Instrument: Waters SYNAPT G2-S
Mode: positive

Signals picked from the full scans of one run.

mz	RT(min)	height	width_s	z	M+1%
663.451	0.57	1.1e4	4	1	43
399.250	0.57	5.9e3	5	-	-
218.154	0.59	3.0e4	3	-	-
339.053	0.59	5.2e3	3	-	-
315.085	0.59	2.5e3	4	-	-
216.138	0.61	1.8e5	4	1	11
313.070	0.61	8.5e4	3	-	-
202.122	0.61	4.9e4	3	1	13
201.115	0.61	3.8e4	4	-	-
285.075	0.61	3.3e4	4	1	16
174.091	0.61	7.6e3	5	-	-
173.083	0.61	6.8e3	3	-	-
225.054	0.61	6.5e3	3	-	-
172.076	0.61	4.9e3	4	-	-
145.088	0.61	4.6e3	3	-	-
186.091	0.61	4.3e3	3	-	-
227.070	0.61	3.8e3	4	-	-
188.107	0.61	3.4e3	6	-	-
167.107	0.61	2.5e3	3	-	-
255.065	0.63	8.2e5	4	1	12
190.123	0.63	2.5e4	4	-	-
144.084	0.63	1.5e4	4	-	-
335.021	0.63	1.1e4	4	-	-
409.021	0.63	7.6e3	3	-	-
119.086	0.63	5.8e3	6	-	-
164.107	0.63	4.9e3	4	-	-
123.044	0.63	4.3e3	6	-	-
199.075	0.63	4.1e3	4	-	-
243.101	0.63	4.0e3	3	-	-
271.060	0.64	1.2e5	4	1	12
234.149	0.64	1.0e5	4	1	12
175.148	0.64	1.2e4	4	1	16
121.101	0.64	7.3e3	4	-	-
251.161	0.64	7.2e3	4	-	-
211.169	0.64	6.9e3	3	-	-
193.158	0.64	6.8e3	4	-	-
105.070	0.64	3.4e3	4	-	-
176.107	0.64	2.7e3	4	-	-
192.139	0.64	2.6e3	4	-	-
270.052	0.64	2.4e3	4	-	-
230.118	0.64	2.2e3	5	-	-
355.047	0.66	1.8e4	3	-	-
353.032	0.66	8.5e3	4	-	-
149.060	0.66	7.7e3	4	1	11
275.090	0.66	7.1e3	3	-	-
164.071	0.66	4.7e3	4	-	-
176.071	0.66	3.5e3	4	-	-
449.253	0.66	2.6e3	4	-	-
273.074	0.66	2.6e3	4	-	-
244.027	0.66	2.5e3	3	-	-
134.060	0.68	3.8e5	3	1	6
191.118	0.68	4.0e4	3	-	-
106.065	0.68	2.4e4	3	-	-
246.112	0.68	8.4e3	4	-	-
118.065	0.68	5.0e3	9	-	-
105.034	0.68	3.9e3	6	-	-
211.144	0.68	3.7e3	7	-	-
152.070	0.68	3.6e3	7	-	-
133.052	0.68	2.4e3	4	-	-
156.102	0.69	1.8e4	3	1	9
409.021	0.69	9.9e3	3	-	-
301.070	0.69	7.4e3	5	-	-
110.060	0.69	5.3e3	5	-	-
177.055	0.69	2.7e3	11	-	-
192.102	0.69	2.6e3	23	-	-
315.086	0.69	2.4e3	3	-	-
351.016	0.71	4.2e4	7	1	14
162.055	0.71	3.0e4	3	-	-
225.160	0.71	3.8e3	5	-	-
242.011	0.71	3.2e3	3	-	-
144.045	0.71	2.5e3	5	-	-
196.097	0.71	2.2e3	7	-	-
335.021	0.73	1.2e5	3	-	-
122.060	0.73	4.0e4	4	-	-
202.017	0.73	3.5e4	3	-	-
209.128	0.73	2.0e4	5	-	-
277.216	0.73	8.6e3	4	-	-
179.143	0.73	5.5e3	4	-	-
279.231	0.73	4.7e3	3	-	-
190.086	0.73	3.0e3	6	-	-
140.071	0.73	2.7e3	4	-	-
151.087	0.73	2.4e3	6	-	-
128.107	0.73	2.3e3	5	-	-
344.152	0.75	9.4e4	4	1	15
298.096	0.75	3.6e4	4	1	13
300.216	0.75	3.6e4	3	1	19
327.201	0.75	2.7e4	3	-	-
136.062	0.75	2.3e4	4	-	-
234.149	0.75	1.9e4	5	1	16
168.113	0.75	1.8e4	3	-	-
417.117	0.75	1.7e4	3	-	-
384.273	0.75	1.7e4	3	-	-
219.138	0.75	1.5e4	4	-	-
388.253	0.75	9.9e3	5	-	-
133.086	0.75	9.6e3	3	-	-
360.147	0.75	9.2e3	3	-	-
166.050	0.75	8.5e3	4	-	-
283.175	0.75	8.3e3	3	1	18
237.123	0.75	8.1e3	3	-	-
126.022	0.75	7.0e3	4	-	-
281.106	0.75	6.8e3	5	-	-
316.120	0.75	6.3e3	3	-	-
174.092	0.75	6.3e3	4	-	-
177.127	0.75	6.0e3	9	-	-
314.232	0.75	5.9e3	3	-	-
237.148	0.75	5.7e3	13	-	-
151.112	0.75	5.7e3	4	-	-
177.112	0.75	5.2e3	3	-	-
133.101	0.75	5.0e3	5	-	-
342.136	0.75	4.8e3	5	-	-
235.133	0.75	4.7e3	4	-	-
191.107	0.75	4.7e3	4	-	-
149.096	0.75	4.7e3	8	-	-
175.126	0.75	4.7e3	8	-	-
163.112	0.75	4.6e3	11	-	-
262.110	0.75	4.4e3	8	-	-
108.045	0.75	4.2e3	23	-	-
265.154	0.75	4.2e3	7	-	-
185.081	0.75	4.2e3	3	-	-
268.154	0.75	4.1e3	7	-	-
109.101	0.75	4.0e3	5	-	-
263.164	0.75	3.9e3	6	-	-
145.101	0.75	3.8e3	5	-	-
205.122	0.75	3.7e3	4	-	-
123.117	0.75	3.6e3	12	-	-
235.107	0.75	3.6e3	4	-	-
231.139	0.75	3.6e3	4	-	-
147.117	0.75	3.6e3	5	-	-
153.055	0.75	3.5e3	4	-	-
137.060	0.75	3.5e3	6	-	-
290.141	0.75	3.4e3	3	-	-
221.153	0.75	3.3e3	4	-	-
242.174	0.75	3.3e3	3	-	-
165.127	0.75	3.3e3	5	-	-
191.143	0.75	3.3e3	5	-	-
189.102	0.75	3.3e3	4	-	-
165.091	0.75	3.2e3	4	-	-
135.081	0.75	3.2e3	5	-	-
179.107	0.75	3.2e3	4	-	-
107.086	0.75	3.2e3	6	-	-
275.200	0.75	3.1e3	4	-	-
137.096	0.75	3.1e3	10	-	-
159.117	0.75	3.0e3	4	-	-
227.140	0.75	3.0e3	8	-	-
302.104	0.75	2.9e3	4	-	-
180.113	0.75	2.8e3	6	-	-
153.090	0.75	2.8e3	4	-	-
209.154	0.75	2.8e3	6	-	-
217.122	0.75	2.8e3	5	-	-
131.086	0.75	2.7e3	4	-	-
223.133	0.75	2.7e3	5	-	-
146.060	0.75	2.7e3	5	-	-
150.091	0.75	2.7e3	18	-	-
233.153	0.75	2.6e3	5	-	-
149.133	0.75	2.6e3	6	-	-
151.075	0.75	2.6e3	4	-	-
247.133	0.75	2.6e3	3	-	-
326.196	0.75	2.5e3	10	-	-
181.086	0.75	2.5e3	5	-	-
178.086	0.75	2.5e3	9	-	-
248.129	0.75	2.5e3	5	-	-
215.142	0.75	2.5e3	6	-	-
187.147	0.75	2.5e3	4	-	-
196.169	0.75	2.4e3	4	-	-
177.164	0.75	2.4e3	4	-	-
207.138	0.75	2.4e3	7	-	-
247.169	0.75	2.3e3	7	-	-
161.133	0.75	2.3e3	5	-	-
407.202	0.75	2.3e3	4	-	-
207.101	0.75	2.3e3	7	-	-
163.075	0.75	2.3e3	5	-	-
205.159	0.75	2.3e3	4	-	-
161.096	0.75	2.2e3	5	-	-
173.133	0.75	2.2e3	10	-	-
235.169	0.75	2.1e3	4	-	-
175.111	0.75	2.1e3	6	-	-
298.201	0.76	1.6e4	4	-	-
123.055	0.76	1.1e4	5	-	-
400.268	0.76	9.2e3	3	1	24
349.183	0.76	7.3e3	5	-	-
127.039	0.76	6.6e3	7	-	-
256.154	0.76	6.2e3	7	1	23
365.156	0.76	6.2e3	4	-	-
409.182	0.76	5.9e3	4	-	-
398.252	0.76	5.8e3	4	1	23
305.156	0.76	5.8e3	5	-	-
198.123	0.76	5.5e3	5	-	-
411.184	0.76	4.8e3	5	-	-
240.159	0.76	4.3e3	8	-	-
238.144	0.76	4.3e3	13	-	-
239.139	0.76	4.2e3	10	-	-
462.266	0.76	4.1e3	4	-	-
181.122	0.76	3.5e3	8	-	-
393.209	0.76	3.5e3	4	-	-
412.141	0.76	3.4e3	6	-	-
135.117	0.76	3.4e3	9	-	-
197.129	0.76	3.1e3	6	-	-
244.154	0.76	3.1e3	12	-	-
134.097	0.76	2.9e3	9	-	-
250.144	0.76	2.8e3	9	-	-
